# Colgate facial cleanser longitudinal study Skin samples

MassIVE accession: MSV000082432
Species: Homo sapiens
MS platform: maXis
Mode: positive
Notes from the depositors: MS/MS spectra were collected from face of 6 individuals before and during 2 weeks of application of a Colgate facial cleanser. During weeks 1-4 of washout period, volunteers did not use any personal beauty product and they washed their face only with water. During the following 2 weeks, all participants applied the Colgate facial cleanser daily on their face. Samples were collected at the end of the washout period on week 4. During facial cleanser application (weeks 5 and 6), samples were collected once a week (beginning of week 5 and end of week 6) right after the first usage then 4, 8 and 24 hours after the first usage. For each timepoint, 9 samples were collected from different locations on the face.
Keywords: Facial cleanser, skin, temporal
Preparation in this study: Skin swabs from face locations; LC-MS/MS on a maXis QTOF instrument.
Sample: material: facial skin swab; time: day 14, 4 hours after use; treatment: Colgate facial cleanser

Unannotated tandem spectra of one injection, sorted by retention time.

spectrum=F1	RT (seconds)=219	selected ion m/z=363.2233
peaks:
101.0595|392
163.1123|558
171.0836|337
194.1619|417
201.1255|362
203.0884|343
205.0822|374
245.1541|368
247.0625|595
250.1803|355
256.1735|441
265.1451|423
343.1737|386
361.2112|999
$$$$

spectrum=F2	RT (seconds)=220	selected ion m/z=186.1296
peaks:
131.9707|162
139.9851|120
145.1057|186
163.1143|999
167.1065|154
181.1234|175
$$$$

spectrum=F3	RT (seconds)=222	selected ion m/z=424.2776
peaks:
93.0697|227
101.0616|227
121.0881|233
138.0939|260
169.0820|279
194.0928|289
203.1211|319
215.1272|306
275.2142|217
311.1890|250
323.1802|220
364.2109|260
422.2153|325
424.2802|999
$$$$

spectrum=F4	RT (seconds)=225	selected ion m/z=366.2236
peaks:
117.0954|87
123.0367|70
149.0594|71
175.1346|101
176.1350|68
191.0321|70
196.0598|79
199.1477|73
206.0668|71
262.1393|89
348.2174|131
349.2154|138
364.2202|88
366.2218|999
$$$$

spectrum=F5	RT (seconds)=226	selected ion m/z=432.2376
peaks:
139.1113|235
169.0858|70
173.1139|144
174.1261|99
183.1495|77
240.1063|95
267.0714|84
275.2089|77
377.2558|71
396.2213|90
414.2355|116
416.2419|76
430.3301|96
432.2425|999
$$$$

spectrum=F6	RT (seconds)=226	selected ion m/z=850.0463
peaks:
227.9205|63
248.9149|64
411.9349|61
427.2699|60
431.9307|61
451.9602|91
543.9610|106
563.9582|176
583.9818|63
655.9747|67
675.9797|128
808.0001|999
809.0024|219
850.0391|513
$$$$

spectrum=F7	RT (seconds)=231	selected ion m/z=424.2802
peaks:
89.0587|85
110.0704|70
113.9618|45
114.0706|42
156.0807|41
175.1383|38
211.1305|53
218.1062|38
239.1834|38
277.1516|38
287.2017|44
378.2837|41
407.2786|44
424.2823|999
$$$$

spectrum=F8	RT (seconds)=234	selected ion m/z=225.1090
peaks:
95.0873|825
127.1092|587
189.0880|999
206.1952|808
207.1017|555
209.1844|349
215.0577|444
$$$$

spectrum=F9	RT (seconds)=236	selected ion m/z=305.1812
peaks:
111.0430|116
134.0971|104
171.0981|82
245.1494|999
246.1505|136
248.1107|90
251.1655|77
265.1504|81
269.1701|87
283.0576|91
289.1762|84
303.1631|133
303.2307|87
305.1772|214
$$$$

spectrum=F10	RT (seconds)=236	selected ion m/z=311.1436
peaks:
81.0747|287
107.0875|175
142.0761|204
155.1089|254
180.9679|204
229.0763|168
229.2247|185
247.1214|221
249.1062|162
250.2143|175
251.1629|656
293.1730|330
309.1439|270
311.1439|999
$$$$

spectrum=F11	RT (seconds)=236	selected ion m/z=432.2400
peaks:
151.1153|576
159.0869|591
222.1011|615
239.1413|560
276.1319|527
311.2201|623
311.2278|679
312.2168|999
316.1411|799
346.1021|623
389.2711|552
395.0247|568
414.2268|703
416.2322|591
$$$$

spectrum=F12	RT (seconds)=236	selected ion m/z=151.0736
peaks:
91.0531|245
105.0695|455
107.0864|921
123.9788|256
151.0740|999
$$$$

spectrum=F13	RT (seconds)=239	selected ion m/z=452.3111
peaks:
115.0817|127
128.0729|142
251.1279|187
258.1956|170
267.1924|127
311.2143|129
316.2665|159
335.1887|165
373.1333|125
391.2571|185
406.3294|191
415.1688|132
449.2568|129
452.3118|999
$$$$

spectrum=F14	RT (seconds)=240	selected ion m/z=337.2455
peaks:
107.0862|90
109.0623|88
126.0568|119
151.1092|85
181.1616|83
234.1896|90
246.1444|85
264.1317|92
279.2443|251
285.0772|86
319.2253|104
331.2211|119
335.2146|121
337.2495|999
$$$$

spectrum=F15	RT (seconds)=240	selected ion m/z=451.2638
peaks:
127.0832|190
177.0862|181
227.0908|178
235.0899|257
248.0276|235
261.1066|187
283.2379|190
335.1962|304
386.2279|190
392.2057|203
410.2492|231
449.2568|387
449.3007|184
451.2601|999
$$$$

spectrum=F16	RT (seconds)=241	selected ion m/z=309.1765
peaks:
93.0708|186
95.0529|69
155.1054|89
163.1100|92
163.1420|87
169.1006|112
173.0959|102
264.1952|83
273.2294|79
274.1742|89
283.1515|85
293.1748|77
293.2058|87
309.1752|999
$$$$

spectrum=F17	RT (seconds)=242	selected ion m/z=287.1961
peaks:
98.0949|174
107.0859|219
119.1138|216
125.0951|180
143.1145|174
175.1485|152
188.1066|136
213.1250|138
241.1636|158
242.2055|122
253.1862|199
285.1208|147
285.2773|160
287.1942|999
$$$$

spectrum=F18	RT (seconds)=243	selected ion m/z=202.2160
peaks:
184.2124|182
202.2172|999
$$$$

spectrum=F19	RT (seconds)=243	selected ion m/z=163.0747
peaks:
103.0527|262
163.0763|999
$$$$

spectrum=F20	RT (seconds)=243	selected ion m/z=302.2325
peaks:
118.0753|100
131.0686|121
146.0452|139
149.1309|150
173.1169|162
174.1485|146
186.1813|114
220.1885|180
226.1845|123
241.0804|141
244.1949|164
265.1765|112
269.2110|157
302.2329|999
$$$$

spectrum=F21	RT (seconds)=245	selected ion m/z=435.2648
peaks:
107.0900|222
114.0634|260
179.0848|214
199.1078|222
201.1077|249
227.1303|364
231.1144|313
248.1328|204
257.1350|182
347.1692|222
401.2209|265
406.3255|244
433.2471|539
435.2658|999
$$$$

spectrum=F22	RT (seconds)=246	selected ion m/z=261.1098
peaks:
107.0923|22
129.0887|21
151.1176|18
165.0904|34
171.1015|33
183.1118|32
197.1156|31
199.1703|22
201.1103|26
214.2135|33
215.1251|25
225.2638|20
245.1559|195
261.1061|999
$$$$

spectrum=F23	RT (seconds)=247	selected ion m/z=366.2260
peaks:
97.0687|143
123.0892|174
139.0450|110
197.1058|105
219.1372|125
222.1848|97
275.1697|97
280.2039|128
302.1474|123
307.2404|105
309.2231|130
322.2163|117
327.0208|106
366.2287|999
$$$$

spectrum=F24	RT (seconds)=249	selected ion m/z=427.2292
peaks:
117.0880|118
121.1022|121
151.1099|134
173.1373|115
183.0965|91
259.1583|88
275.1943|88
311.1396|93
362.2815|147
379.2077|105
391.1813|106
409.2015|99
425.2470|141
427.2298|999
$$$$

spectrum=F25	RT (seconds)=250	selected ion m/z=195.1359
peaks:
83.0218|204
95.0867|187
107.0825|139
123.0777|107
123.1164|118
135.0792|94
135.1191|132
149.0944|122
149.1332|290
177.1242|107
189.0487|101
195.1375|999
$$$$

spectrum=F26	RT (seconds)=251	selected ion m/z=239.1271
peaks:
107.0891|453
109.0978|267
133.1041|284
137.1348|275
164.1518|47
175.0735|394
193.1215|157
198.1173|93
216.0194|216
228.0656|250
239.1310|999
$$$$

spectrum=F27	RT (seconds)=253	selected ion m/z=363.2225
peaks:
91.0486|116
181.1054|156
183.0725|113
188.0768|122
228.0289|116
257.1573|120
271.1691|321
309.2215|118
325.2751|116
339.2154|113
345.2079|261
345.2450|169
347.1941|167
363.2206|999
$$$$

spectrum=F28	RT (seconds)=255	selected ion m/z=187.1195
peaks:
105.9331|177
187.1208|999
$$$$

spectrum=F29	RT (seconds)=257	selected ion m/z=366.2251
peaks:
141.1442|88
156.0746|69
167.0658|88
171.1420|87
193.1278|80
195.1010|71
229.1390|71
300.0178|69
309.1600|75
328.2637|74
347.1916|136
349.1584|104
364.2131|118
366.2198|999
$$$$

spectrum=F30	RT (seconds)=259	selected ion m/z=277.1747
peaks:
91.0554|316
117.0945|536
166.0819|632
190.1044|96
193.1228|367
205.0927|192
217.1436|999
219.2117|271
233.1289|215
277.1757|446
$$$$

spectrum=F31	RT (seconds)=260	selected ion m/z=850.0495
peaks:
208.0659|48
216.0733|50
233.9848|46
317.9374|61
319.9330|80
339.9371|56
471.9470|44
563.9655|80
583.9644|51
675.9891|68
676.9766|70
807.9969|999
809.0021|119
850.0453|416
$$$$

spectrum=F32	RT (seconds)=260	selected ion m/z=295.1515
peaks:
86.0976|213
109.0647|344
143.0936|119
157.0816|126
173.0267|174
237.2171|156
238.2179|119
255.0894|144
255.2290|252
275.2087|119
277.2156|199
293.1811|135
293.2094|158
295.1500|999
$$$$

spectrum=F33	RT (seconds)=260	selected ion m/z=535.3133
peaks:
103.0433|263
133.0871|385
159.1203|177
171.1122|203
177.1084|394
243.1588|183
250.1218|174
259.0988|197
335.2016|174
353.2773|194
357.1256|225
533.1965|171
533.2994|325
535.3203|999
$$$$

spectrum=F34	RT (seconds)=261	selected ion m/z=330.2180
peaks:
91.0532|148
109.0981|207
122.0779|190
147.1169|155
149.0577|193
182.1908|176
189.0853|160
203.1069|456
259.2055|162
313.1972|155
314.2645|155
324.1266|181
328.2344|157
330.2174|999
$$$$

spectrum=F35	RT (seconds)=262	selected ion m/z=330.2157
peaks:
111.0805|118
117.0689|100
139.1116|123
145.1004|214
163.1098|138
165.1681|149
182.0968|201
183.0950|148
267.1809|214
284.2089|151
286.2195|158
314.2663|274
328.2452|257
330.2188|999
$$$$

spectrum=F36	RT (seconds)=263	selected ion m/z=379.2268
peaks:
115.0452|310
125.0987|362
161.0703|306
164.0724|310
194.1302|306
215.1830|349
251.2088|646
253.1977|396
308.2309|345
317.2208|353
326.2421|491
361.2171|999
362.2030|336
377.1845|349
$$$$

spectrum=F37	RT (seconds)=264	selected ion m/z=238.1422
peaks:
151.1445|291
156.0065|232
178.1219|999
203.1421|245
215.0439|372
219.2188|304
$$$$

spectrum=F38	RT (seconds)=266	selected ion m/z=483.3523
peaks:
95.0525|200
99.0760|215
115.0754|224
117.0901|936
133.0888|372
175.1329|999
191.1138|208
233.1736|497
241.1120|217
291.2117|246
349.2610|338
465.3190|304
481.2755|343
483.3451|835
$$$$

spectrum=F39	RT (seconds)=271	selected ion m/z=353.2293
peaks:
85.0651|123
94.0700|114
99.0465|262
132.0408|159
132.1069|116
152.1181|112
190.1695|118
213.1580|162
221.0659|196
293.1819|146
315.1824|114
334.2087|166
351.2151|173
353.2246|999
$$$$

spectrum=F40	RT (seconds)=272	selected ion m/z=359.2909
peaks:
95.0858|126
120.0940|120
135.0833|91
160.0981|824
163.1472|110
167.0728|103
205.1250|126
219.1792|118
240.2334|999
241.2309|357
243.0619|94
246.1353|131
295.1565|99
359.2896|113
$$$$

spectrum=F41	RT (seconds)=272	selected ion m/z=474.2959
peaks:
174.0752|57
177.1675|44
178.0604|46
205.1245|48
207.1041|41
333.1689|44
366.2175|41
378.2168|45
379.2750|46
401.2274|46
428.3023|98
429.2876|101
430.3084|96
474.2979|999
$$$$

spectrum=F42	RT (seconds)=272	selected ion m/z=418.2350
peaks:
156.0764|73
171.1017|63
192.0697|57
206.1977|53
245.1378|102
246.0802|56
310.2740|80
316.2432|79
319.0803|52
328.2328|128
372.2197|138
403.2589|59
416.2975|69
418.2342|999
$$$$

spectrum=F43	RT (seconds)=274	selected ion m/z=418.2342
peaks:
110.0708|217
112.0795|118
139.0867|112
173.0544|163
228.1363|159
247.0469|135
251.1286|122
328.2374|130
329.2401|139
356.2614|122
401.2319|110
403.2834|116
416.2281|174
418.2294|999
$$$$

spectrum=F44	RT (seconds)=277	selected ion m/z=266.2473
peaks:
119.0903|93
121.1052|62
124.1196|62
207.1569|75
209.1831|37
222.1079|55
246.2222|86
247.2278|52
248.2419|84
264.2292|67
266.2445|999
$$$$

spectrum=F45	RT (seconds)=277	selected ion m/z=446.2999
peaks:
186.0876|44
237.0727|38
240.2329|77
253.1885|43
358.2017|57
387.2639|52
400.3004|168
401.2873|41
402.3033|61
407.2208|43
428.2166|45
428.2605|49
428.3066|37
446.3002|999
$$$$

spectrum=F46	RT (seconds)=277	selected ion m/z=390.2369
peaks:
114.0627|81
167.0285|106
221.1492|125
269.1545|95
296.2242|58
307.2539|74
331.2552|111
344.2263|500
345.2309|95
357.2557|155
370.2917|74
371.2588|92
388.2411|113
390.2350|999
$$$$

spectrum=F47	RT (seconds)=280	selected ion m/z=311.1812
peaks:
115.0382|54
149.1354|55
153.1247|48
155.1482|46
157.1079|71
162.1353|42
165.1271|77
199.1765|53
273.1870|60
293.1641|45
293.1979|61
295.2278|102
309.2029|109
311.1806|999
$$$$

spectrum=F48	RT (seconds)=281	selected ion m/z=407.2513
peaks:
115.0407|83
139.0483|301
140.0554|67
152.0862|68
159.1129|86
162.0674|72
180.0839|90
235.0955|81
250.1170|79
303.1131|73
330.2731|67
373.2392|85
405.2530|338
407.2500|999
$$$$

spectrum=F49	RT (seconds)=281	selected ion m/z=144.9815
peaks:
103.0365|157
103.9445|112
121.9705|999
123.9619|196
131.9665|115
144.9836|604
$$$$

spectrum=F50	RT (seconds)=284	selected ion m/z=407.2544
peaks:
99.0421|618
149.1347|535
158.1022|597
180.0748|700
189.1062|638
215.1272|865
249.1017|731
294.1870|535
353.2441|628
356.2105|638
373.2581|793
389.2762|556
389.3050|535
405.2312|999
$$$$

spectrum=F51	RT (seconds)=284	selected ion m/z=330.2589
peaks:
85.0285|322
95.0883|306
107.0881|526
115.0829|249
149.0562|351
165.1108|285
189.1051|228
207.1390|212
310.2443|281
311.2185|285
313.1592|220
313.2012|550
328.2488|465
330.2607|999
$$$$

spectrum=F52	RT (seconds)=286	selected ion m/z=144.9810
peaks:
121.9669|247
131.9639|130
144.9796|999
$$$$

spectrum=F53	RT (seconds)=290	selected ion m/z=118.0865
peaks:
118.0408|158
118.0864|999
118.3312|163
118.4337|36
$$$$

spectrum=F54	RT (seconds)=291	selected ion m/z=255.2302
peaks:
107.0880|281
111.0711|260
121.0927|219
123.1148|231
139.1095|281
149.1332|454
163.1473|178
176.1048|264
177.1576|186
181.1599|392
185.1553|508
219.2109|999
237.1789|161
237.2218|322
$$$$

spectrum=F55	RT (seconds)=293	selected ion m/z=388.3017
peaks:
84.0792|294
117.0568|267
205.1591|320
211.1071|250
216.0773|364
232.0978|302
243.1200|324
322.2707|294
329.0207|272
352.2862|999
369.2731|298
370.2587|355
370.2914|627
388.3008|846
$$$$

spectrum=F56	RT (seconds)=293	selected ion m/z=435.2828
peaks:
81.0747|84
117.0349|77
139.0516|81
141.0505|76
190.0543|80
227.1223|81
264.1161|87
345.0669|79
346.0606|80
388.0752|93
403.0970|205
404.1039|117
433.1477|387
435.2802|999
$$$$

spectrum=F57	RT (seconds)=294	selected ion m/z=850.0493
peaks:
227.9261|115
249.1073|70
279.1595|61
283.1404|83
301.9428|67
316.2808|136
596.4164|64
601.3881|73
675.9792|192
808.0025|999
808.0883|62
809.0026|180
809.0756|66
850.0535|457
$$$$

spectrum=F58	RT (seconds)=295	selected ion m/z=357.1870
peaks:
125.1341|52
156.9878|49
212.1298|32
254.2476|686
255.2512|86
267.0787|38
295.2235|32
297.2136|32
339.1940|52
354.2302|49
355.2427|33
355.3091|37
355.3334|32
357.1902|999
$$$$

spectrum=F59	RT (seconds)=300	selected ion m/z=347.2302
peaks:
109.0634|97
154.0436|102
159.1203|131
185.1118|91
211.1474|106
215.1791|96
227.1981|155
287.1940|804
288.1991|146
302.0068|120
314.2063|122
331.1867|93
345.2161|152
347.2285|999
$$$$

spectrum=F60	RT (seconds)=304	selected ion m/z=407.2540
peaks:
121.0398|111
139.0517|35
193.1248|19
203.1072|21
251.1970|26
253.1409|21
388.3067|21
389.2448|233
390.2499|39
391.2449|21
405.1615|23
405.2332|49
405.2943|23
407.2523|999
$$$$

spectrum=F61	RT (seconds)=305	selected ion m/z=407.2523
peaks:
107.0848|18
121.0386|225
139.0505|32
147.0772|20
171.1411|36
198.1567|22
251.2002|49
253.2101|21
344.2993|19
347.0740|19
348.2827|21
389.2402|311
390.2472|57
407.2518|999
$$$$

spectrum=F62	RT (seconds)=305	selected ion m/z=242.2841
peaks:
109.0986|227
141.0979|251
148.1127|240
172.0906|258
177.1249|103
203.0540|55
205.1510|175
205.1926|566
207.8699|55
224.1206|288
242.2802|999
$$$$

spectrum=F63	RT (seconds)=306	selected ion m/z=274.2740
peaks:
95.0803|44
109.1047|54
203.1540|44
210.2189|40
226.2530|115
229.2016|52
230.1399|42
238.2509|76
239.2408|53
253.1892|40
255.2044|70
256.2590|619
257.2603|132
274.2707|999
$$$$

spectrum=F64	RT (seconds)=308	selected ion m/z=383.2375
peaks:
127.1082|23
155.1110|21
160.1268|21
189.1536|27
205.1213|24
214.1353|28
255.1939|28
257.1430|22
292.2267|24
339.2614|22
359.1829|20
367.2506|24
381.2587|455
383.2371|999
$$$$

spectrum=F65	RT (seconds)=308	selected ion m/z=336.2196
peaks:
102.9926|325
133.0841|235
149.0985|484
160.1228|235
161.1310|245
175.0709|300
182.1243|290
240.1707|260
274.2163|255
277.2090|245
317.2084|250
327.7298|389
334.2542|774
336.2177|999
$$$$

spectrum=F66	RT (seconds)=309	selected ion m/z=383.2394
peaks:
99.0378|9
149.1335|8
181.1241|10
192.9959|10
195.1024|10
205.1141|9
221.0279|15
232.1758|8
275.2002|9
322.2670|9
342.8519|9
367.2482|9
381.2568|254
383.2358|999
$$$$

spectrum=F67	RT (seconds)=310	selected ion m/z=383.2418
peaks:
144.0480|54
158.0872|36
171.1127|58
175.1198|45
243.1768|39
283.1808|37
322.2397|44
326.2742|42
338.2949|44
346.2380|37
366.2386|48
368.2987|58
381.2581|167
383.2398|999
$$$$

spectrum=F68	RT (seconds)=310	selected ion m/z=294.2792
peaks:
151.1158|34
175.1522|50
187.0237|44
219.2050|31
225.0615|45
261.1122|31
264.2729|90
274.2587|32
276.2670|64
277.2094|45
277.2680|49
292.0170|32
292.2624|103
294.2822|999
$$$$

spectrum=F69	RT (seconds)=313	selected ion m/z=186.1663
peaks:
126.0941|400
128.1089|999
142.1193|448
142.9612|297
143.1060|224
154.1192|497
156.1324|292
161.1283|473
167.0983|375
170.1533|156
171.1580|244
172.1627|210
184.1698|346
$$$$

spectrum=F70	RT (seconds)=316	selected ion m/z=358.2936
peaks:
95.0833|117
115.0856|173
130.0510|111
159.0862|140
167.0456|148
169.1259|166
171.1426|109
187.1449|142
195.1796|119
275.1905|90
317.0867|138
322.2091|148
340.2782|230
358.2900|999
$$$$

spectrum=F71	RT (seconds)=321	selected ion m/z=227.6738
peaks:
83.0819|999
97.0996|947
111.0881|934
123.1186|921
124.0887|662
127.1482|856
149.1267|714
167.0948|804
167.1824|597
175.1353|934
177.1203|921
209.1530|662
218.1609|649
226.1257|779
$$$$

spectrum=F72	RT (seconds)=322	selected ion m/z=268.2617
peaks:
95.0873|223
98.9847|89
109.1004|186
113.1286|91
120.0972|88
139.1067|154
139.1465|123
163.1488|123
181.1188|89
215.1801|103
231.1349|114
251.2007|180
251.2397|133
268.2598|999
$$$$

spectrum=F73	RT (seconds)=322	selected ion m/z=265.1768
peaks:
109.0643|202
161.1263|142
233.0972|287
249.1804|166
265.1799|999
$$$$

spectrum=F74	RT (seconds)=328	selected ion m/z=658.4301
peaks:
205.1013|41
238.1762|54
278.2904|60
293.2100|43
303.0901|42
308.2943|205
309.3004|51
326.3029|161
327.2579|49
337.0992|61
344.3147|999
345.3237|111
346.3190|40
363.2458|40
$$$$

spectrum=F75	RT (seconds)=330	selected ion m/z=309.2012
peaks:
97.0986|58
99.0780|47
149.0970|55
149.1302|44
229.0514|50
261.1118|38
268.3013|47
280.1867|50
286.1069|43
288.1060|29
289.1780|50
293.1560|36
293.2142|136
309.2023|999
$$$$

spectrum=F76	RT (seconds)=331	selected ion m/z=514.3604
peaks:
123.0786|113
143.1128|127
159.0756|110
198.0842|164
210.0913|118
227.0539|116
232.2092|105
273.1186|113
305.0460|127
356.2192|105
381.2836|112
460.1805|113
468.3580|221
514.3670|999
$$$$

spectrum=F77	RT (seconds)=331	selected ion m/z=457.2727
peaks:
121.0415|109
136.0661|99
177.0701|116
177.1043|99
181.1358|98
185.1257|126
259.1394|95
311.1790|92
420.3618|93
439.2596|301
440.2490|112
455.2351|237
455.3216|98
457.2692|999
$$$$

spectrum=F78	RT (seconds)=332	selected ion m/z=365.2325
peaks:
99.0794|580
111.0425|666
111.1152|806
161.1043|687
267.1534|720
285.2241|741
292.9738|849
298.9108|558
304.2322|794
345.2132|634
346.2432|601
347.2687|999
348.2385|558
363.2130|752
$$$$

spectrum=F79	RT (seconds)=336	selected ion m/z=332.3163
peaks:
165.1269|452
177.1269|507
205.1582|999
211.1233|690
245.2336|397
268.1717|412
269.2492|452
277.2122|730
284.2870|404
299.2260|507
312.2663|484
313.1821|476
330.2485|492
330.2900|619
$$$$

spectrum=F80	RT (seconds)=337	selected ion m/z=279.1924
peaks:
93.0739|267
125.1304|189
149.0954|211
149.1393|200
151.0737|142
159.1266|181
161.1352|178
175.1461|178
191.0812|203
239.0674|211
242.1938|195
243.1807|284
261.1573|170
279.1917|999
$$$$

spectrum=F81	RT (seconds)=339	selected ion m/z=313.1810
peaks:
110.0698|190
121.1014|217
149.0563|321
167.1034|171
177.0216|179
257.1944|171
268.2646|391
277.2087|343
293.2089|710
294.2093|338
295.2365|407
296.2246|174
311.2167|171
313.1828|999
$$$$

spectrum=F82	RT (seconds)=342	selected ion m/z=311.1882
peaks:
97.1027|155
107.0874|245
161.1348|145
171.0116|184
189.0971|210
211.1323|137
231.2135|227
239.1267|135
268.2592|390
275.1992|353
293.1718|172
293.2113|999
294.2158|382
309.1585|145
$$$$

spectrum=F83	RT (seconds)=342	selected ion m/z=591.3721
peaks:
97.1035|118
135.0402|123
266.2811|86
281.2057|300
282.2094|86
309.1989|110
427.2752|120
441.3430|94
457.3170|130
497.1954|112
532.5137|89
557.3517|176
570.3852|87
591.3691|999
$$$$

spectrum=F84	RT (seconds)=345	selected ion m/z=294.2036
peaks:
101.0594|33
125.0959|29
139.0719|22
153.0905|29
155.1473|22
177.1256|18
253.2095|18
266.2872|18
270.0754|27
275.1976|48
292.1934|45
292.2376|20
292.2850|18
294.2016|999
$$$$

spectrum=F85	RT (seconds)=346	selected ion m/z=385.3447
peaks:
84.0787|470
96.9212|573
111.0789|389
125.1032|617
130.0816|999
131.0847|580
175.1479|544
182.0910|514
183.0340|360
268.0422|492
291.0237|419
322.2983|566
325.2687|580
367.1988|331
$$$$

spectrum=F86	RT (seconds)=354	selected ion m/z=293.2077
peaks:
97.0620|55
99.0816|55
113.0562|87
119.0879|62
125.0622|60
149.0161|72
171.1401|38
180.1818|86
181.1251|70
232.2115|50
251.8311|26
277.2129|53
291.1975|120
293.2094|999
$$$$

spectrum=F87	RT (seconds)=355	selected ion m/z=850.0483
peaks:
246.9210|47
248.9150|91
250.9193|54
328.9725|46
339.9342|44
431.9501|63
543.9595|111
563.9731|79
655.9786|71
675.9813|196
807.9995|999
809.0143|181
848.5462|48
850.0444|525
$$$$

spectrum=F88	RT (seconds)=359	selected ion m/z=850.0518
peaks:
269.0031|22
339.9466|29
451.9522|28
465.2517|25
543.9562|38
563.9653|65
583.9592|30
655.9606|35
675.9725|75
695.9781|29
807.9932|999
809.0087|172
810.0010|71
850.0430|332
$$$$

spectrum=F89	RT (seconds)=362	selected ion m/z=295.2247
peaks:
83.0876|112
109.1030|99
135.1160|118
179.1370|95
185.1565|123
207.1682|118
219.2178|101
231.2049|186
237.2232|332
255.2326|230
259.2040|120
277.2108|600
279.2517|137
295.2234|999
$$$$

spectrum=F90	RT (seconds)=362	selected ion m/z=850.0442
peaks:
246.9209|52
299.9264|40
359.9484|35
385.3018|74
487.2190|39
543.9650|47
563.9782|29
564.9656|30
675.9860|114
676.9794|32
790.9648|33
807.9957|999
809.0047|169
850.0539|436
$$$$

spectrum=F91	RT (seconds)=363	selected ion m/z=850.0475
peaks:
255.2288|55
299.9294|72
339.9321|45
385.2904|53
431.9431|79
451.9644|65
563.9736|57
565.9715|43
583.9625|41
675.9843|71
694.0023|39
808.0011|999
809.0017|262
850.0497|430
$$$$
